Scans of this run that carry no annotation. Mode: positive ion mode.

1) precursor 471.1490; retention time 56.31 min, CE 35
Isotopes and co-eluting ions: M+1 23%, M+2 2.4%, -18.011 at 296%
453.312 100
435.245 22
253.317 16
389.192 15
333.161 12
425.305 11
441.438 11
415.895 11
427.085 10
271.093 8
375.020 6
197.057 5
305.325 5
319.143 5
308.680 5
407.383 5
296.307 5
183.212 5

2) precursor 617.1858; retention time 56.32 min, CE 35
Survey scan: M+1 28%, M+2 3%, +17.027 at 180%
600.216 100
546.234 38
344.256 24
493.404 22
453.264 22
480.141 18
581.151 16
456.328 15
573.362 15
463.315 14
532.168 14
565.483 13
608.706 12
585.667 12
574.118 12
189.901 10
455.420 10
528.325 9

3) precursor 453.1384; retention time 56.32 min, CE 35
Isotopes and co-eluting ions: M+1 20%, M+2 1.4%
292.083 100
146.918 91
147.999 78
290.991 43
436.123 29
352.143 15
310.089 13
309.153 12
272.075 7
165.040 6
418.145 6
256.033 6
271.061 5
165.947 4
187.047 4
232.076 3
188.113 3
435.298 3

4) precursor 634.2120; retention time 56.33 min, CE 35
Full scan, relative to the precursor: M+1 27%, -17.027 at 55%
554.095 100
618.147 72
472.223 33
592.000 24
592.623 18
332.169 13
600.248 11
453.110 11
545.218 10
504.135 9
316.247 9
553.076 9
315.176 8
318.230 7
333.313 6
317.211 6
473.068 6
523.162 6

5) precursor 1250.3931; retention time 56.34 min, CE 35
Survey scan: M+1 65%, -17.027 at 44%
973.733 100
1088.207 96
580.701 83
1226.751 71
689.216 51

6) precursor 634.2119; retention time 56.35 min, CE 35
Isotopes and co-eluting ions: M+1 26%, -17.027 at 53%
554.131 100
618.250 46
472.103 40
592.157 22
333.266 13
453.078 12
463.147 10
316.150 8
319.126 8
314.264 7
271.018 6
553.137 5
545.009 5
504.135 5
317.284 5
608.331 5
302.220 4
626.933 4

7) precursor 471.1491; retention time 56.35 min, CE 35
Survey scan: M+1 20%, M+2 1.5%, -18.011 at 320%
454.153 100
453.483 43
455.747 15
405.165 13
444.439 11
462.716 9
418.739 9
305.918 7
407.196 7
436.318 6
327.286 5
426.303 5
194.997 5
147.840 5
152.892 4
147.132 4
277.094 4
387.089 4

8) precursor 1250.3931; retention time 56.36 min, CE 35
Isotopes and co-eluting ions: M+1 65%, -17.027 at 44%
1071.680 100

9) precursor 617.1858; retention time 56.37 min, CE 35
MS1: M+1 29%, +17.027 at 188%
601.313 100
575.219 48
591.240 36
583.266 20
559.334 19
287.244 17
519.538 17
331.210 16
269.211 12
286.173 11
516.212 10
587.620 10
555.206 9
313.329 9
573.431 8
522.938 8
541.394 8
529.371 8

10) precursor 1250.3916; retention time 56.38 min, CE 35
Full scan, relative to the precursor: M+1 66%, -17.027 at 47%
1096.247 100
1088.229 56

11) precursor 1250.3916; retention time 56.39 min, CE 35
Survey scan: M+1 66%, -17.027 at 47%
787.483 100
1088.429 81
635.807 72

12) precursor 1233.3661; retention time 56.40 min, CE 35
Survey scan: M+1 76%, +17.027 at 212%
1171.748 100
1068.590 52
1215.286 48

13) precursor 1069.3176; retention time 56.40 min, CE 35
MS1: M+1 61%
625.403 100
660.588 83
716.552 53

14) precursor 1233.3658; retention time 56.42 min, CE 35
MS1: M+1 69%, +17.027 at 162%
1069.361 100
1071.349 38

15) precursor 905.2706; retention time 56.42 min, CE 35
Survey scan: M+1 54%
453.144 100
599.085 37
886.989 21
766.607 9
434.877 9
417.269 8
760.974 8
741.073 8
705.124 7
723.076 7
543.248 6
578.991 6
270.818 5
274.050 4
773.589 3
398.946 3
381.094 2
459.419 2

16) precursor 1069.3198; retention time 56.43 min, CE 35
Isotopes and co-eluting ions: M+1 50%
709.493 100
993.018 43

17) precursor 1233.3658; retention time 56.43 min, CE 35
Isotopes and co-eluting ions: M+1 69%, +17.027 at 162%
1019.577 100

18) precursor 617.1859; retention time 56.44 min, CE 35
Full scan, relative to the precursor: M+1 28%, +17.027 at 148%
601.327 100
572.677 49
429.677 47
423.472 47
448.142 41
529.229 38
424.351 35
202.936 35
447.170 31
546.358 30
483.085 29
371.319 28
587.083 26
571.295 26
575.159 22
315.249 22
473.179 18

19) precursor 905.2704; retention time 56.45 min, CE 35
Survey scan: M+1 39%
453.117 100
599.039 51
887.145 48
741.178 32
722.934 28
434.976 25
869.059 24
271.089 22
760.701 12
417.224 12
309.151 11
850.905 9
614.914 8
291.108 8
873.027 7
561.174 7
581.187 7
391.075 6

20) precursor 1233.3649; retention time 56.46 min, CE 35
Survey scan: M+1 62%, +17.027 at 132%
1052.069 100
1145.353 62
555.187 55

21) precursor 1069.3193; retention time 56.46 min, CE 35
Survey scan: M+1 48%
717.426 100

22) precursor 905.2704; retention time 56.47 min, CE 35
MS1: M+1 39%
453.175 100
454.216 82
435.232 55
742.016 48
599.888 44
744.406 26
520.115 25
888.253 22
870.146 19
353.128 19
354.141 18
292.102 18
382.101 18
542.351 17
399.252 17
290.919 16
740.944 16
724.074 16

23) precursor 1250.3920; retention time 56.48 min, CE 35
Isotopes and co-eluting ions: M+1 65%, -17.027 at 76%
1090.125 100
1192.694 63

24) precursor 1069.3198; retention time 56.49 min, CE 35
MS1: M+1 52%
546.897 100
599.032 92
1030.854 78
1051.968 76

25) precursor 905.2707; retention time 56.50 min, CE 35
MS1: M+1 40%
454.181 100
453.087 69
888.221 65
436.120 26
291.169 25
417.001 23
435.087 23
600.133 22
741.103 20
741.962 19
761.827 18
724.046 16
270.910 13
658.558 12
292.199 11
255.218 10
535.365 10
598.845 9

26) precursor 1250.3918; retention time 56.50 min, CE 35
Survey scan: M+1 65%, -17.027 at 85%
1090.260 100
448.409 96

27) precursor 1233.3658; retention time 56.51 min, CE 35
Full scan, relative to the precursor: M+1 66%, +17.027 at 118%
1027.060 100
1203.509 85
1005.325 55
1191.417 31
466.003 29
1201.466 29

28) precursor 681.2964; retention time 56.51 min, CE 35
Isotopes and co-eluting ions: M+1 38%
551.197 100
533.141 84
663.188 59
605.340 26
550.520 20
645.174 15
587.281 14
369.008 13
385.225 12
662.323 11
515.388 10
221.030 10
329.147 10
301.098 7
649.223 5
549.129 4
499.269 4
429.042 4

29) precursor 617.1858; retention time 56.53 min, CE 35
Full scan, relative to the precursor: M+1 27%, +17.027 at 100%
599.390 100
454.673 55
423.503 42
585.258 42
283.030 27
497.327 19
493.465 16
598.775 14
435.010 12
589.609 12
485.467 12

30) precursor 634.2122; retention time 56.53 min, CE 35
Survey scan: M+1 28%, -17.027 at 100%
452.886 100
616.356 48
465.218 24
546.148 22
542.489 20

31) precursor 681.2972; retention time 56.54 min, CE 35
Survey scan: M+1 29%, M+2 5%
551.093 100
533.115 69
663.260 48
605.195 27
645.286 13
385.094 11
369.199 10
587.407 10
515.125 10
329.158 8
662.336 8
221.126 7
301.201 6
649.261 4
499.221 3
435.142 3
353.352 3
549.094 3

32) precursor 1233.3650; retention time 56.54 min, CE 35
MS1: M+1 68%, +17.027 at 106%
676.078 100
926.476 56

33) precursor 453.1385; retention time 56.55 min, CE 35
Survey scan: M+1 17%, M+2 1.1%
146.981 100
293.142 73
148.007 52
149.028 38
291.052 31
437.069 30
292.038 29
353.108 26
311.205 22
419.073 18
273.254 10
310.326 7
188.124 7
256.047 6
254.888 6
309.064 6
166.141 5
290.202 5

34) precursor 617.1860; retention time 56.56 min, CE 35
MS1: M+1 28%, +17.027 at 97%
599.115 100
594.116 47
571.400 39
421.311 32
301.243 30
463.220 22
498.511 19
447.159 17

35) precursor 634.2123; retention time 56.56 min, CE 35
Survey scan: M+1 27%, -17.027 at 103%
606.198 100
575.142 73
562.351 71
570.275 61
616.994 54
590.271 41

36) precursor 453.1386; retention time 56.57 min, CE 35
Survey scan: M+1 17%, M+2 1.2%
146.896 100
293.094 54
147.962 44
291.018 41
292.117 33
149.037 31
437.090 30
311.026 18
353.197 12
273.073 10
308.984 7
233.152 7
256.184 6
419.249 6
187.075 5
310.033 5
188.204 5
254.907 5

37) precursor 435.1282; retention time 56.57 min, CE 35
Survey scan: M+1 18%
147.090 100
391.259 38
417.059 34
291.080 29
333.032 14
399.155 8
309.077 8
273.079 7
231.052 6
189.053 4
254.987 4
165.040 4
362.900 4
213.002 3
227.008 3
187.178 3

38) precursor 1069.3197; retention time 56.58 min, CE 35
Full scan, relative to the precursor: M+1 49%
381.551 100
842.584 28
651.050 26

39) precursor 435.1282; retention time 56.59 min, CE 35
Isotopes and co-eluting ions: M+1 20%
147.023 100
417.076 42
391.243 35
291.069 31
333.124 15
399.177 13
273.182 12
231.055 8
254.981 7
309.359 6
253.167 4
373.138 3
381.135 3
307.302 3
189.228 3
205.134 2
126.873 2
271.011 2

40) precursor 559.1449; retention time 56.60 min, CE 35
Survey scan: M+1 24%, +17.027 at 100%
541.231 100
523.247 37
539.941 27
530.235 25
524.372 21
435.714 21
484.487 18
165.952 17
415.139 16
176.183 16
434.487 12
531.094 12
487.509 11
515.657 10
252.909 10
439.279 9
373.063 8
438.303 8

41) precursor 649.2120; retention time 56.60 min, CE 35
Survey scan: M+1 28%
271.014 100
363.306 21
631.328 20
432.813 16
617.274 16
575.316 9
389.727 7
505.040 6
361.010 4
612.563 4
499.320 3
331.062 3
487.366 3

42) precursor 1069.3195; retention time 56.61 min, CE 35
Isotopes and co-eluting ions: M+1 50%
920.922 100

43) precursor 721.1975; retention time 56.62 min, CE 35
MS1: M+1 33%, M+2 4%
271.097 100
519.112 46
272.120 20
520.151 13
635.044 8
473.106 4
433.066 4
475.168 3
636.169 3
474.171 2
703.070 2

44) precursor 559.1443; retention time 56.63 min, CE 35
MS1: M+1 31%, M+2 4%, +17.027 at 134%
540.832 100
523.456 67
541.595 61
271.225 34
471.450 31
496.478 31
468.422 27
253.228 27
404.435 19
505.198 18
463.106 16
438.790 16
343.264 16
339.212 16
347.280 15
254.026 15
516.336 15
490.416 15

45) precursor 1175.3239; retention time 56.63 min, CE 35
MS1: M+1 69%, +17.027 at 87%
968.560 100
977.578 72
981.545 42

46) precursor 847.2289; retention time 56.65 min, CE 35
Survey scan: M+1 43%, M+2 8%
395.081 100
453.184 60
828.905 37
810.817 21
682.853 16
541.167 15
435.212 14
290.965 14
647.045 13
665.111 13
254.994 12
270.854 12
599.170 9
377.102 9
273.110 7
685.251 6
363.207 6
683.562 5

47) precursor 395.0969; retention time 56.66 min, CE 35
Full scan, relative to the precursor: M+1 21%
146.940 100
377.191 12
291.021 10
230.997 6
118.947 4
126.994 3
164.962 3

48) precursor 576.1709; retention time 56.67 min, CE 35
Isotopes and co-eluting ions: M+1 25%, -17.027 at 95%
395.058 100
394.450 17
327.232 13
255.162 5
358.908 4
164.994 2

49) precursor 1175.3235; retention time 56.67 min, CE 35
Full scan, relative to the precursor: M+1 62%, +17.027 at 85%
1157.542 100
824.905 85
1113.469 63
905.660 54

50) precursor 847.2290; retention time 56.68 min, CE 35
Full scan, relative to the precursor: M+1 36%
395.033 100
453.073 62
829.078 30
682.959 29
255.114 20
811.077 18
541.067 17
270.952 12
417.040 10
664.945 10
291.095 9
434.987 9
685.420 8
273.149 8
599.200 8
647.063 8
828.390 7
377.038 7

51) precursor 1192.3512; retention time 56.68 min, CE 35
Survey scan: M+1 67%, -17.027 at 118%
656.659 100
576.604 30

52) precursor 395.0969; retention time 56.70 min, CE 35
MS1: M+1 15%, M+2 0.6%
146.963 100
291.039 12
377.097 11
230.977 9
119.002 5
165.012 3
127.044 3

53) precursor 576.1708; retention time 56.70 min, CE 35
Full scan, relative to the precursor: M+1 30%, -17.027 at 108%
395.008 100
327.221 8
359.044 4
255.144 4
558.417 4
165.044 3
557.385 2

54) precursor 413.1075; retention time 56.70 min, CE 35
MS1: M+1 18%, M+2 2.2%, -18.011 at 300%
395.090 100
147.076 5
376.651 3

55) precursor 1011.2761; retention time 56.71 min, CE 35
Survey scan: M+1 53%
969.261 100
835.562 46
709.274 41
557.849 41
847.571 37
877.330 28
667.473 23

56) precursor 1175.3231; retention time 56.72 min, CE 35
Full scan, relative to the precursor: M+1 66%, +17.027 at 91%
1158.330 100
1012.208 43
751.230 39

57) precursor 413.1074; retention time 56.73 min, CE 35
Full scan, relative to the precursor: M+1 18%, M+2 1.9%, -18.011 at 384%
394.972 100
147.086 3
377.149 3

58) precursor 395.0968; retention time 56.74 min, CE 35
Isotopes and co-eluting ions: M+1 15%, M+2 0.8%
146.966 100
148.017 77
378.233 19
292.032 14
232.107 5
118.934 5
290.998 5
126.963 3
120.016 3
164.985 3
231.099 3

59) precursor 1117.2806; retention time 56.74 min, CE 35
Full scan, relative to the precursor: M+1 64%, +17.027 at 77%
1072.569 100

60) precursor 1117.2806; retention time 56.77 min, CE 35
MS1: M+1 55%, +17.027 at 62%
617.287 100

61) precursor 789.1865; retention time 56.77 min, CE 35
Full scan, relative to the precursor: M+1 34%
395.051 100
753.050 61
727.117 33
771.007 32
607.082 30
425.032 26
685.177 21
376.997 17
541.013 17
230.989 16
625.223 16
254.995 15
338.966 8
273.145 8
320.971 7
358.977 6
624.619 6
703.135 4

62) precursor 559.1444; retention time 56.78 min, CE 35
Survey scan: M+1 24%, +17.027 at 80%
514.265 100
348.308 100
398.248 91
376.191 84
506.388 75
395.867 55
411.220 49
435.733 47
395.056 46
542.440 45
432.966 44
526.558 39
514.981 38
541.262 35
227.992 30
512.048 30
215.044 24

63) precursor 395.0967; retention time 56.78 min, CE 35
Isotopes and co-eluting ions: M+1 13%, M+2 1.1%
147.007 100
147.935 61
378.159 17
292.073 13
291.104 6
232.048 5
377.120 4
119.029 4
231.032 4
126.999 3
120.121 3
164.983 3
166.008 2

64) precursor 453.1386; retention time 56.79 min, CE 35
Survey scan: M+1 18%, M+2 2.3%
147.042 100
291.188 55
351.132 13
309.028 11
435.245 9
271.169 6
231.103 6
417.029 4
255.118 4
273.118 3
187.041 3
164.884 3
434.509 3

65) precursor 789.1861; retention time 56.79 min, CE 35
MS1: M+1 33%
395.052 100
753.057 65
771.007 42
727.151 37
607.076 36
625.162 27
685.234 26
424.972 25
541.068 21
255.033 18
231.056 18
377.051 17
273.025 10
359.039 9
703.130 8
321.124 8
338.900 8
589.064 5

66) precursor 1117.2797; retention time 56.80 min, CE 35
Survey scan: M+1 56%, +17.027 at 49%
1020.570 100
861.488 50

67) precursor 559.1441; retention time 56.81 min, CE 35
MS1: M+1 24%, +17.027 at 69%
541.160 100
241.122 71
545.559 62
396.157 55
390.350 40
433.284 32
316.150 17

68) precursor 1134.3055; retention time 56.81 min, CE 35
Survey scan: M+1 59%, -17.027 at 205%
624.260 100
434.345 65

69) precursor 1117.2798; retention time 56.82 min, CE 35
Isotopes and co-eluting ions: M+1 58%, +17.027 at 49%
618.179 100

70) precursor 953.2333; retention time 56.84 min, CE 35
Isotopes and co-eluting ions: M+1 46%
777.214 100

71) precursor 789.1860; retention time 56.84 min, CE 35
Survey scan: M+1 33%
396.225 100
395.043 69
772.117 35
754.222 29
626.164 28
761.119 21
746.096 17
256.086 16
686.302 16
728.310 16
291.182 14
541.908 12
564.305 12
704.414 12
608.180 10
607.221 8
359.176 8
703.515 7

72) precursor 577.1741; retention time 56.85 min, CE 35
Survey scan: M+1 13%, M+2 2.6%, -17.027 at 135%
396.056 100
395.090 61
559.010 25
287.100 5
301.224 5
560.197 3
549.390 3
256.041 3
359.942 3
519.061 3
503.429 2
532.339 2
416.026 2

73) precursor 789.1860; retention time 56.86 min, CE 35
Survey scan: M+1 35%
396.143 100
395.106 92
686.239 31
753.903 27
704.094 24
728.283 24
542.096 23
378.128 20
772.305 15
541.342 14
273.162 12
377.328 11
232.160 10
338.834 7
608.370 6
342.076 6
625.642 6
746.260 6

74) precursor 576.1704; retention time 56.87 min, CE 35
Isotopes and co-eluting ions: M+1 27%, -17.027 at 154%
396.129 100
394.831 51
559.109 35
532.686 10
491.251 8
463.432 8
451.544 5
542.359 4
232.937 3
359.810 3
165.991 3
461.296 3
556.441 2
210.870 2
389.107 2
501.050 2
535.267 2

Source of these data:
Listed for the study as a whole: Petroselinum crispum, blank sample
Mass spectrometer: LTQ-FT (Thermo Fisher Scientific)
Sample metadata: organism: Petroselinum crispum; cultivar: Paramount; tissue: shoot; treatment: greenhouse grown, 15N labeled
Project: LC-MS analysis of parsley
Repository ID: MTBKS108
